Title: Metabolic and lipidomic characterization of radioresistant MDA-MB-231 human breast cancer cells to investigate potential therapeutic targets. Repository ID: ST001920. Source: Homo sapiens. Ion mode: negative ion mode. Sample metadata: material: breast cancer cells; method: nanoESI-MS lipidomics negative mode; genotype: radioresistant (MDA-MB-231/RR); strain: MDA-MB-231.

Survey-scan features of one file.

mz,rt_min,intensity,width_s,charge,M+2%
857.6,0.84,2.7e3,2,-,-
837.6,0.84,2.7e3,2,-,-
772.6,0.84,2.6e3,12,-,-
568.2,0.84,6.4e3,5,-,-
509.3,0.84,4.3e3,3,-,-
722.5,0.84,4.0e3,4,-,-
766.6,0.84,3.8e3,9,1,-
1039.9,0.84,3.2e3,4,-,-
1014.5,0.84,3.2e3,5,-,-
773.7,0.84,2.6e3,4,-,-
606.7,0.84,6.4e3,5,-,-
612.7,0.84,6.1e3,13,-,-
550.1,0.84,4.7e3,8,-,-
550.2,0.84,4.5e3,8,-,-
774.6,0.84,4.3e3,12,-,-
579.1,0.84,4.2e3,15,-,-
591.1,0.84,3.9e3,12,-,-
549.0,0.84,3.2e3,9,-,-
644.0,0.84,2.9e3,3,-,-
1031.5,0.84,2.6e3,3,1,-
719.6,0.84,4.6e3,6,-,-
783.8,0.84,4.2e3,3,-,-
1065.0,0.84,3.8e3,8,-,-
883.6,0.84,3.5e3,4,-,-
568.4,0.84,5.4e3,2,1,-
862.1,0.84,3.4e3,1,-,-
1068.4,0.84,3.2e3,6,-,-
604.1,0.84,2.8e3,6,-,-
588.0,0.85,5.6e3,15,1,-
819.2,0.85,3.9e3,2,-,-
818.9,0.85,3.6e3,2,-,-
721.6,0.85,3.4e3,9,-,-
1015.7,0.85,2.8e3,2,-,-
716.5,0.85,2.7e3,2,-,-
759.6,0.85,6.6e3,10,-,-
790.3,0.85,5.6e3,7,1,-
582.3,0.85,5.5e3,7,-,-
592.1,0.85,4.9e3,8,-,-
560.2,0.85,4.6e3,11,-,-
596.7,0.85,4.1e3,2,-,-
1086.6,0.85,3.1e3,6,-,-
744.4,0.85,2.7e3,1,-,-
812.3,0.85,2.7e3,2,-,-
539.8,0.85,2.6e3,2,-,-
608.7,0.85,7.0e3,3,-,-
596.2,0.85,6.8e3,10,1,-
559.1,0.85,6.8e3,2,-,-
611.4,0.85,4.9e3,2,-,-
552.4,0.85,3.5e3,12,1,-
584.0,0.85,6.4e3,1,-,-
864.7,0.85,3.4e3,7,-,-
1059.9,0.85,3.3e3,3,-,-
773.6,0.85,3.1e3,10,-,-
792.7,0.85,2.5e3,1,-,-
582.0,0.85,4.3e3,3,-,-
589.8,0.85,3.8e3,2,-,-
836.7,0.85,3.7e3,5,-,-
577.3,0.85,3.3e3,7,-,-
605.7,0.85,3.1e3,1,-,-
846.4,0.85,2.7e3,4,-,-
1013.6,0.85,2.7e3,4,-,-
804.6,0.85,2.6e3,2,-,-
759.1,0.86,4.6e3,10,-,-
597.5,0.86,3.7e3,16,-,-
693.7,0.86,2.8e3,2,-,-
565.8,0.86,6.5e3,1,-,-
640.1,0.86,3.6e3,4,-,-
577.2,0.86,3.4e3,9,-,-
748.6,0.86,6.7e3,5,1,-
809.3,0.86,5.9e3,15,1,-
818.4,0.86,5.6e3,5,-,-
593.1,0.86,3.8e3,7,-,-
1065.6,0.86,3.5e3,8,-,-
632.6,0.86,3.5e3,2,-,-
1068.9,0.86,3.1e3,1,-,-
533.1,0.86,3.0e3,9,-,-
599.1,0.86,2.9e3,4,-,-
617.6,0.86,2.7e3,2,-,-
808.5,0.86,6.2e3,12,1,-
539.1,0.86,6.2e3,7,-,-
1062.6,0.86,4.6e3,6,-,-
578.3,0.86,4.5e3,2,-,-
722.6,0.86,4.2e3,5,-,-
1038.0,0.86,3.6e3,8,-,-
721.7,0.86,3.6e3,7,-,-
633.8,0.86,2.6e3,4,-,-
635.9,0.86,2.5e3,12,-,-
590.1,0.87,4.7e3,10,-,-
600.1,0.87,4.1e3,10,-,-
861.7,0.87,3.6e3,4,-,-
642.1,0.87,3.4e3,8,-,-
832.5,0.87,3.3e3,4,-,-
1041.1,0.87,3.1e3,1,-,-
1070.9,0.87,2.9e3,3,-,-
1061.9,0.87,2.9e3,8,-,-
1039.4,0.87,2.7e3,2,-,-
778.7,0.87,2.7e3,1,-,-
791.4,0.87,2.7e3,7,-,-
783.1,0.87,2.6e3,8,-,-
612.7,0.87,4.9e3,4,-,-
784.4,0.87,4.8e3,2,-,-
805.7,0.87,4.6e3,2,-,-
615.0,0.87,4.4e3,7,-,-
557.4,0.87,4.1e3,5,-,-
762.3,0.87,3.5e3,4,1,-
624.2,0.87,3.5e3,6,-,-
619.2,0.87,3.1e3,6,-,-
1037.5,0.87,2.9e3,6,-,-
556.8,0.87,5.6e3,8,-,-
750.6,0.87,5.2e3,8,-,-
835.6,0.87,4.5e3,6,-,-
632.2,0.87,4.3e3,15,-,-
509.7,0.87,2.8e3,1,-,-
642.0,0.87,2.8e3,6,-,-
534.6,0.87,6.0e3,2,-,-
559.3,0.87,5.7e3,1,-,-
613.2,0.87,5.5e3,13,-,-
632.2,0.87,3.9e3,15,-,-
1064.7,0.87,3.6e3,10,-,-
1042.4,0.87,2.8e3,1,-,-
1069.9,0.87,2.7e3,6,-,-
1039.8,0.87,2.7e3,2,-,-
533.1,0.87,2.6e3,6,-,-
790.3,0.87,5.5e3,7,-,-
607.9,0.87,5.1e3,1,-,-
534.2,0.87,4.1e3,4,-,-
597.0,0.87,3.6e3,7,-,-
716.6,0.87,2.9e3,7,-,-
812.4,0.87,2.6e3,5,-,-
558.3,0.88,4.5e3,6,-,-
633.1,0.88,4.4e3,2,-,-
810.6,0.88,3.6e3,4,-,-
1029.8,0.88,3.0e3,3,-,-
1060.9,0.88,2.8e3,2,-,-
792.4,0.88,2.7e3,3,-,-
761.1,0.88,5.7e3,5,-,-
580.2,0.88,5.0e3,18,-,-
605.1,0.88,3.2e3,5,-,-
883.6,0.88,3.1e3,8,-,-
1065.0,0.88,3.1e3,11,-,-
807.3,0.88,6.9e3,7,-,-
509.1,0.88,5.7e3,9,-,-
784.0,0.88,3.6e3,1,-,-
630.3,0.88,3.6e3,5,-,-
634.2,0.88,3.4e3,11,-,-
533.9,0.88,3.2e3,4,-,-
1014.5,0.88,3.0e3,7,-,-
820.4,0.88,2.8e3,3,-,-
1060.4,0.88,2.8e3,16,-,-
605.1,0.88,2.7e3,9,-,-
887.7,0.88,6.8e3,5,-,-
1043.3,0.88,3.8e3,2,-,-
861.5,0.88,3.5e3,7,-,-
1062.4,0.88,3.2e3,13,-,-
599.7,0.88,3.1e3,5,-,-
1038.4,0.88,2.9e3,12,-,-
821.4,0.88,2.6e3,3,-,-
568.2,0.88,5.8e3,7,-,-
810.5,0.88,3.5e3,7,-,-
751.6,0.88,3.4e3,3,-,-
1014.8,0.88,2.9e3,1,-,-
761.6,0.89,6.1e3,6,-,-
587.8,0.89,5.3e3,19,-,-
539.9,0.89,3.4e3,1,-,-
641.3,0.89,2.8e3,3,-,-
778.7,0.89,2.7e3,2,-,-
785.2,0.89,6.4e3,3,-,-
819.5,0.89,4.8e3,6,-,-
1066.6,0.89,4.1e3,4,-,-
888.6,0.89,3.7e3,7,1,-
590.3,0.89,3.5e3,1,-,-
1034.5,0.89,3.1e3,3,1,-
809.1,0.89,5.3e3,10,-,-
617.0,0.89,4.1e3,10,-,-
577.6,0.89,3.9e3,6,-,-
1040.8,0.89,3.4e3,5,-,-
746.5,0.89,3.1e3,4,-,-
1039.2,0.89,2.9e3,3,-,-
773.5,0.89,2.9e3,2,-,-
589.7,0.89,2.9e3,1,-,-
1059.5,0.89,2.9e3,4,-,-
767.6,0.89,2.7e3,4,-,-
578.3,0.90,4.5e3,2,-,-
833.7,0.90,3.9e3,10,-,-
747.2,0.90,3.6e3,1,-,-
1042.6,0.90,3.3e3,7,-,-
820.5,0.90,2.9e3,5,-,-
635.1,0.90,2.7e3,4,-,-
577.5,0.90,2.7e3,1,-,-
566.7,0.90,5.3e3,1,-,-
560.4,0.90,4.6e3,1,-,-
831.5,0.90,3.5e3,9,-,-
510.5,0.90,3.1e3,4,-,-
1068.8,0.90,3.0e3,6,1,-
792.5,0.90,2.9e3,9,-,-
844.4,0.90,2.6e3,13,-,-
719.6,0.90,4.7e3,4,1,-
566.9,0.90,4.0e3,4,-,-
836.5,0.90,3.9e3,5,-,-
834.4,0.90,3.7e3,12,-,-
